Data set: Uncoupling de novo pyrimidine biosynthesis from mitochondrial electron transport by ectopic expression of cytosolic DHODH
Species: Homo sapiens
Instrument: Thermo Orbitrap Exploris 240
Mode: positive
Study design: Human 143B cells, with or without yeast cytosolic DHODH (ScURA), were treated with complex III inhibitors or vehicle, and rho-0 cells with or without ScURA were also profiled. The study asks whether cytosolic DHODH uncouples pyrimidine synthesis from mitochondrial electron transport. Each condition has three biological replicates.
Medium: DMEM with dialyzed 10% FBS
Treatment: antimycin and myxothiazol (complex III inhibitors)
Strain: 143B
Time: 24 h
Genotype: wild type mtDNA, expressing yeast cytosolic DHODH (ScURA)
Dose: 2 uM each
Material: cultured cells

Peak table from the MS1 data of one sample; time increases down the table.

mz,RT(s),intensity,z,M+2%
173.128,244,2.4e5,-,-
210.079,244,7.6e4,-,-
304.060,244,7.1e4,-,-
195.123,245,4.2e5,-,-
310.140,245,1.0e5,-,-
385.102,246,3.3e5,1,-
371.237,246,2.1e5,-,-
86.095,246,2.0e5,-,-
350.192,246,1.7e5,-,-
201.087,246,8.7e4,-,-
212.101,246,8.2e4,-,-
140.986,246,7.5e4,-,-
327.166,246,6.7e4,-,-
325.038,247,4.1e5,1,-
257.053,247,2.9e5,-,-
85.076,247,1.4e5,-,-
410.016,247,8.3e4,-,-
187.126,248,2.2e5,-,-
270.145,248,8.5e4,-,-
189.087,249,7.9e5,-,-
133.099,249,5.8e5,1,-
202.071,249,1.2e5,-,-
191.103,250,1.2e5,-,-
212.089,250,1.1e5,-,-
86.098,251,2.7e5,-,-
132.092,251,1.7e5,-,-
132.123,251,1.6e5,-,-
87.094,251,1.3e5,-,-
212.102,251,1.1e5,-,-
204.123,252,8.6e5,1,-
184.060,252,2.5e5,-,-
132.081,253,1.5e5,-,-
319.116,253,8.5e4,-,-
270.075,254,7.1e4,-,-
132.110,255,2.1e5,-,-
132.095,255,1.9e5,-,-
130.159,255,1.1e6,-,-
162.076,255,4.4e5,-,-
192.065,255,3.5e5,-,-
254.007,255,1.1e5,-,-
209.092,256,1.1e6,1,-
102.091,256,6.9e4,-,-
253.056,257,8.5e4,-,-
133.100,260,3.5e5,-,-
190.090,260,1.1e5,-,-
87.100,261,9.4e5,-,-
130.050,261,8.8e5,-,-
231.074,261,1.5e5,-,-
199.169,262,7.9e4,-,-
244.191,262,6.7e4,-,-
189.087,263,1.0e6,-,-
212.090,263,1.3e5,-,-
211.069,264,4.5e5,-,-
280.139,264,1.5e5,-,-
246.108,264,9.4e4,-,-
370.234,265,9.8e5,-,-
127.073,265,7.1e4,-,-
132.116,267,7.2e4,-,-
279.093,267,7.1e4,-,-
87.093,268,8.7e4,-,-
132.108,268,2.5e5,-,-
132.123,268,1.1e5,-,-
444.270,268,9.6e4,-,-
327.090,268,7.3e4,-,-
98.071,269,8.3e5,-,-
103.087,269,7.0e5,-,-
101.071,269,1.7e5,-,-
172.072,269,1.3e5,-,-
107.967,269,8.9e4,-,-
267.109,269,6.8e4,-,-
104.053,270,4.9e5,-,-
176.066,270,3.7e5,-,-
425.301,270,1.1e5,-,-
227.043,270,9.7e4,-,-
132.099,271,1.1e6,1,3
132.106,271,4.5e5,-,-
118.086,271,3.9e5,-,-
132.081,271,1.5e5,-,-
213.095,271,1.4e5,-,-
319.055,271,1.3e5,-,-
227.064,271,1.2e5,-,-
189.087,272,1.1e6,-,-
69.070,272,5.3e5,1,-
172.060,272,1.8e5,-,-
343.190,272,1.1e5,-,-
80.050,272,9.4e4,-,-
117.139,272,8.1e4,-,-
221.113,272,7.6e4,-,-
185.048,272,7.3e4,-,-
192.024,273,1.4e5,-,-
132.111,273,1.1e5,-,-
522.379,273,1.1e5,-,-
132.082,273,9.9e4,-,-
226.927,273,7.8e4,-,-
132.109,274,1.3e5,-,-
87.094,274,1.1e5,-,-
380.301,274,7.9e4,-,-
320.182,274,7.7e4,-,-
132.122,275,1.3e5,-,-
132.105,276,1.0e6,-,-
